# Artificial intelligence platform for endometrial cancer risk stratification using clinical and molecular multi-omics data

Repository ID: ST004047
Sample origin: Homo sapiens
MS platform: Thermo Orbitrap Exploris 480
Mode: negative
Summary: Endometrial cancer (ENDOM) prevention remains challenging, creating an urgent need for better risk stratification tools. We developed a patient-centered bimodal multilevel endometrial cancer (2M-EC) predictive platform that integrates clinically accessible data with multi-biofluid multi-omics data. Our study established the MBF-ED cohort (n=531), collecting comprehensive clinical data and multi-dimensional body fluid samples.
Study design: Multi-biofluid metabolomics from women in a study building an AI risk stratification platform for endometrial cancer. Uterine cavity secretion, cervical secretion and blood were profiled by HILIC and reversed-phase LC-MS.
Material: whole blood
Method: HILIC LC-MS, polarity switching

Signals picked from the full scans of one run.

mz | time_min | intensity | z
75.009 | 0.09 | 1.3e6 | -
80.917 | 0.13 | 1.6e6 | -
101.061 | 0.16 | 8.7e5 | -
132.923 | 0.17 | 6.9e5 | -
117.929 | 0.19 | 2.5e6 | -
112.999 | 0.19 | 5.3e5 | -
89.024 | 0.21 | 7.8e6 | -
132.923 | 0.23 | 6.7e5 | -
80.917 | 0.24 | 1.8e6 | -
132.923 | 0.26 | 7.1e5 | -
112.015 | 0.27 | 9.3e5 | -
141.017 | 0.30 | 5.5e6 | -
101.061 | 0.30 | 8.9e5 | -
101.934 | 0.30 | 5.7e5 | -
72.009 | 0.30 | 4.9e5 | -
80.917 | 0.31 | 1.7e6 | -
117.929 | 0.32 | 3.0e6 | -
297.084 | 0.32 | 1.6e6 | -
180.032 | 0.34 | 1.3e6 | -
246.951 | 0.35 | 7.6e6 | -
160.957 | 0.35 | 6.7e6 | -
266.889 | 0.35 | 6.6e6 | -
277.148 | 0.35 | 5.7e6 | -
310.838 | 0.35 | 4.6e6 | -
244.005 | 0.35 | 4.0e6 | -
208.976 | 0.36 | 8.2e6 | -
245.013 | 0.36 | 8.0e6 | -
211.025 | 0.36 | 4.8e6 | -
349.039 | 0.36 | 4.7e6 | -
511.310 | 0.36 | 3.9e6 | -
264.140 | 0.38 | 8.1e6 | -
349.002 | 0.38 | 7.9e6 | -
335.023 | 0.38 | 7.5e6 | -
451.070 | 0.38 | 6.9e6 | -
421.226 | 0.38 | 6.8e6 | -
377.070 | 0.38 | 6.7e6 | -
216.981 | 0.38 | 6.1e6 | -
378.102 | 0.38 | 6.0e6 | -
287.023 | 0.38 | 4.7e6 | -
135.045 | 0.38 | 4.6e6 | -
135.971 | 0.38 | 3.1e6 | -
321.211 | 0.39 | 8.2e6 | -
199.881 | 0.39 | 8.0e6 | -
94.038 | 0.39 | 7.1e6 | -
383.044 | 0.39 | 6.3e6 | -
333.007 | 0.39 | 5.7e6 | -
179.883 | 0.39 | 5.6e6 | -
123.009 | 0.39 | 3.7e6 | -
81.953 | 0.39 | 3.7e6 | -
570.998 | 0.40 | 7.1e6 | -
229.011 | 0.40 | 3.2e6 | -
226.736 | 0.40 | 3.0e6 | -
233.012 | 0.41 | 8.0e6 | -
213.964 | 0.42 | 8.1e6 | -
446.994 | 0.42 | 6.3e6 | -
462.967 | 0.42 | 5.4e6 | -
203.087 | 0.42 | 5.2e6 | -
757.306 | 0.42 | 5.1e6 | -
241.976 | 0.43 | 5.8e6 | -
604.166 | 0.43 | 5.0e6 | -
739.354 | 0.44 | 8.0e6 | -
582.183 | 0.44 | 5.7e6 | -
156.067 | 0.46 | 7.8e6 | -
537.325 | 0.46 | 5.7e6 | -
767.385 | 0.46 | 4.2e6 | -
95.025 | 0.46 | 3.4e6 | -
521.294 | 0.46 | 2.3e6 | -
497.294 | 0.46 | 2.2e6 | -
236.096 | 0.48 | 5.6e6 | -
393.174 | 0.48 | 4.5e6 | -
258.044 | 0.48 | 2.4e6 | -
246.065 | 0.49 | 6.3e6 | -
509.294 | 0.49 | 5.6e6 | -
84.951 | 0.49 | 5.1e6 | -
493.263 | 0.49 | 2.5e6 | -
523.310 | 0.50 | 6.2e6 | -
237.070 | 0.50 | 5.8e6 | -
499.144 | 0.50 | 5.8e6 | -
488.153 | 0.50 | 5.5e6 | -
142.051 | 0.50 | 5.2e6 | -
327.163 | 0.50 | 4.8e6 | -
87.045 | 0.50 | 4.8e6 | -
499.310 | 0.50 | 3.7e6 | -
107.025 | 0.50 | 3.0e6 | -
132.057 | 0.50 | 2.3e6 | -
753.334 | 0.50 | 1.8e6 | -
555.299 | 0.51 | 6.7e6 | -
124.991 | 0.51 | 3.9e6 | -
224.971 | 0.51 | 3.5e6 | -
515.118 | 0.51 | 3.4e6 | -
553.319 | 0.51 | 3.3e6 | -
341.179 | 0.51 | 3.1e6 | -
555.335 | 0.51 | 2.8e6 | -
89.024 | 0.51 | 2.1e6 | -
255.233 | 0.51 | 2.0e6 | -
480.161 | 0.51 | 1.9e6 | -
427.180 | 0.52 | 6.1e6 | -
463.110 | 0.52 | 5.1e6 | -
444.214 | 0.52 | 3.8e6 | -
484.056 | 0.52 | 1.9e6 | -
248.132 | 0.53 | 6.1e6 | -
219.990 | 0.53 | 2.2e6 | -
226.830 | 0.53 | 1.8e6 | -
434.237 | 0.54 | 2.4e6 | -
468.131 | 0.54 | 1.9e6 | -
115.921 | 0.54 | 1.9e6 | -
280.566 | 0.54 | 1.1e6 | -
350.021 | 0.54 | 8.3e5 | -
161.914 | 0.55 | 7.5e6 | -
498.178 | 0.55 | 5.7e6 | -
313.119 | 0.55 | 4.7e6 | -
410.164 | 0.55 | 4.4e6 | -
376.115 | 0.55 | 2.5e6 | -
416.284 | 0.55 | 1.6e6 | -
383.044 | 0.55 | 1.4e6 | -
513.125 | 0.55 | 9.7e5 | -
234.992 | 0.55 | 9.6e5 | -
230.013 | 0.55 | 6.5e5 | -
256.028 | 0.56 | 5.9e6 | -
390.269 | 0.56 | 4.7e6 | -
146.966 | 0.56 | 4.5e6 | -
180.034 | 0.57 | 7.3e6 | -
144.992 | 0.57 | 6.3e6 | -
483.113 | 0.58 | 7.6e6 | -
156.996 | 0.58 | 6.9e6 | -
96.960 | 0.58 | 6.6e6 | -
272.551 | 0.58 | 6.0e6 | -
461.632 | 0.58 | 4.4e6 | -
477.113 | 0.58 | 4.1e6 | -
360.221 | 0.58 | 2.8e6 | -
301.130 | 0.58 | 2.6e6 | -
843.310 | 0.58 | 2.4e6 | -
469.147 | 0.58 | 1.9e6 | -
471.205 | 0.58 | 1.6e6 | -
460.122 | 0.60 | 8.0e6 | 2
674.200 | 0.60 | 7.9e6 | 2
420.144 | 0.60 | 6.2e6 | -
266.551 | 0.60 | 5.7e6 | -
499.087 | 0.60 | 4.9e6 | -
426.143 | 0.60 | 4.8e6 | 2
474.109 | 0.60 | 4.8e6 | 2
529.087 | 0.60 | 4.4e6 | -
365.142 | 0.60 | 3.2e6 | -
337.148 | 0.60 | 3.1e6 | -
468.109 | 0.60 | 2.6e6 | -
831.312 | 0.60 | 2.5e6 | -
464.153 | 0.60 | 2.4e6 | -
249.018 | 0.60 | 2.4e6 | -
223.054 | 0.60 | 2.0e6 | -
391.358 | 0.60 | 1.9e6 | -
513.289 | 0.60 | 1.8e6 | -
135.045 | 0.60 | 1.6e6 | -
463.648 | 0.60 | 1.6e6 | -
819.312 | 0.60 | 1.3e6 | -
179.035 | 0.61 | 3.8e6 | -
457.128 | 0.61 | 3.2e6 | -
369.138 | 0.61 | 2.6e6 | -
443.175 | 0.62 | 6.7e6 | 1
353.180 | 0.62 | 4.4e6 | -
134.895 | 0.62 | 2.6e6 | -
365.342 | 0.63 | 4.3e6 | -
455.352 | 0.66 | 6.5e6 | -
427.179 | 0.66 | 5.6e6 | -
259.010 | 0.66 | 5.4e6 | -
436.351 | 0.66 | 4.9e6 | -
79.957 | 0.66 | 4.8e6 | -
315.041 | 0.66 | 3.9e6 | -
485.100 | 0.66 | 3.7e6 | -
369.153 | 0.66 | 3.1e6 | -
431.353 | 0.67 | 6.2e6 | -
293.178 | 0.67 | 5.5e6 | -
379.158 | 0.67 | 3.8e6 | -
453.338 | 0.67 | 3.6e6 | -
435.384 | 0.68 | 5.1e6 | -
419.353 | 0.70 | 7.9e6 | -
321.243 | 0.70 | 7.2e6 | -
339.200 | 0.70 | 5.4e6 | -
325.275 | 0.70 | 3.5e6 | -
125.929 | 0.70 | 3.0e6 | -
312.172 | 0.70 | 2.6e6 | -
762.506 | 0.71 | 4.1e6 | -
80.965 | 0.71 | 3.9e6 | -
453.395 | 0.71 | 3.2e6 | -
431.138 | 0.72 | 5.2e6 | -
122.976 | 0.72 | 3.0e6 | -
399.149 | 0.73 | 3.4e6 | -
453.232 | 0.74 | 7.7e6 | -
286.622 | 0.74 | 5.3e6 | -
131.063 | 0.74 | 4.6e6 | -
450.134 | 0.74 | 2.4e6 | -
433.294 | 0.74 | 1.7e6 | -
561.488 | 0.75 | 7.7e6 | -
505.426 | 0.75 | 6.2e6 | -
80.914 | 0.75 | 4.8e6 | -
195.139 | 0.75 | 3.9e6 | -
485.327 | 0.75 | 1.9e6 | -
451.380 | 0.76 | 8.1e6 | -
192.946 | 0.76 | 8.1e6 | -
530.430 | 0.76 | 8.0e6 | -
183.103 | 0.76 | 8.0e6 | -
